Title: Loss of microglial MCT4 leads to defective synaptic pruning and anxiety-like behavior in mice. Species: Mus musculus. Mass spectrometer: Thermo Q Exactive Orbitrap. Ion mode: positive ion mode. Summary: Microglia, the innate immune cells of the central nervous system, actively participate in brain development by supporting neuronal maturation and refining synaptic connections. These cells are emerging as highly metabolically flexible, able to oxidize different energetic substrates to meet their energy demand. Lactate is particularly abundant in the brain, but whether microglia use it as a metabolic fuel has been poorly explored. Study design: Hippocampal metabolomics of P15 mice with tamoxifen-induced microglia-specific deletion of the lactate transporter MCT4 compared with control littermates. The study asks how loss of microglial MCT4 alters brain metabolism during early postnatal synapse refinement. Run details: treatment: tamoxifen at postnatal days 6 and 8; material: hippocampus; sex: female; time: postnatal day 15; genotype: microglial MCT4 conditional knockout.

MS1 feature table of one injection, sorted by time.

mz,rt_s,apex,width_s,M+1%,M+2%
468.309,109,4.2e4,7,-,-
125.082,109,4.0e4,3,-,-
110.016,110,3.5e5,5,-,-
194.118,110,1.4e5,3,-,-
404.222,110,9.9e4,2,-,-
296.147,110,6.5e4,6,-,-
214.145,110,6.2e4,5,-,-
480.309,110,5.8e4,7,-,-
230.248,110,5.7e4,9,-,-
251.186,110,5.6e4,1,-,-
223.181,110,5.4e4,7,-,-
330.228,110,5.2e4,2,-,-
133.033,110,4.9e4,5,-,-
116.053,110,3.9e4,4,-,-
126.022,110,3.7e4,7,-,-
84.619,110,3.3e4,1,-,-
132.066,110,3.3e4,4,-,-
162.575,110,3.3e4,4,-,-
258.983,110,3.1e4,4,-,-
187.134,110,3.0e4,7,-,-
153.128,110,2.9e4,3,-,-
110.016,111,3.2e5,4,-,-
400.342,111,2.2e5,5,30,-
131.035,111,1.1e5,8,-,-
438.298,111,1.1e5,5,-,-
431.756,111,9.5e4,7,48,-
216.142,111,8.1e4,9,-,-
400.272,111,7.5e4,7,-,-
860.510,111,3.7e4,7,-,-
165.091,111,3.0e4,3,-,-
309.206,111,2.5e4,4,-,-
496.340,111,3.2e5,7,26,-
132.531,111,3.0e5,10,-,-
81.045,111,3.0e5,10,-,-
419.250,111,1.6e5,7,-,-
132.077,111,1.5e5,7,-,-
115.073,111,1.3e5,5,-,-
102.066,111,1.3e5,4,-,-
90.507,111,1.2e5,1,-,-
522.356,111,1.1e5,8,32,-
84.508,111,1.0e5,2,-,-
310.162,111,9.9e4,5,40,-
257.168,111,4.9e4,5,-,-
518.323,111,4.7e4,4,-,-
397.325,111,4.5e4,6,-,-
288.641,111,4.3e4,6,-,-
166.991,111,4.3e4,3,-,-
274.625,111,4.0e4,3,-,-
411.264,111,3.9e4,5,-,-
516.306,111,3.9e4,3,-,-
650.439,111,3.6e4,5,-,-
105.954,111,3.1e4,4,-,-
86.950,111,2.9e4,1,-,-
407.260,111,2.9e4,7,-,-
309.167,111,2.8e4,1,-,-
142.123,111,2.8e4,5,-,-
100.039,111,2.5e4,6,-,-
401.246,111,5.0e4,8,66,-
73.047,111,3.8e4,9,-,-
100.112,111,2.8e4,3,-,-
544.340,112,3.3e5,2,30,22
526.293,112,1.8e5,7,-,-
390.206,112,1.6e5,1,34,-
190.072,112,1.4e5,1,-,-
804.552,112,1.3e5,6,-,-
392.259,112,9.3e4,3,51,-
502.293,112,8.3e4,9,-,-
132.035,112,8.2e4,2,-,-
84.619,112,6.8e4,3,-,-
454.293,112,6.3e4,3,-,-
133.530,112,5.1e4,7,-,-
299.633,112,4.8e4,2,-,-
621.304,112,4.8e4,3,-,-
290.610,112,3.9e4,7,-,-
413.780,112,3.8e4,3,-,-
566.322,112,3.7e4,2,-,-
128.107,112,3.4e4,3,-,-
209.154,112,3.0e4,4,-,-
193.123,112,3.0e4,4,-,-
414.755,112,2.6e4,6,-,-
411.304,112,2.2e4,4,-,-
408.258,112,3.8e5,7,35,-
494.324,112,3.1e5,3,24,-
418.748,112,2.6e5,7,22,-
95.060,112,1.7e5,8,-,-
525.375,112,1.7e5,8,-,-
97.076,112,1.6e5,7,-,-
433.265,112,1.4e5,3,-,-
415.262,112,1.1e5,7,53,-
406.747,112,1.0e5,4,-,-
115.077,112,8.1e4,7,-,-
420.763,112,8.1e4,6,66,-
186.149,112,4.7e4,1,-,-
433.767,112,3.4e4,4,-,-
728.520,112,3.3e4,5,-,-
836.545,112,2.7e4,4,-,-
226.952,112,2.6e4,2,-,-
399.770,112,1.7e5,7,-,-
464.314,112,7.9e4,5,-,-
430.748,112,7.4e4,6,-,-
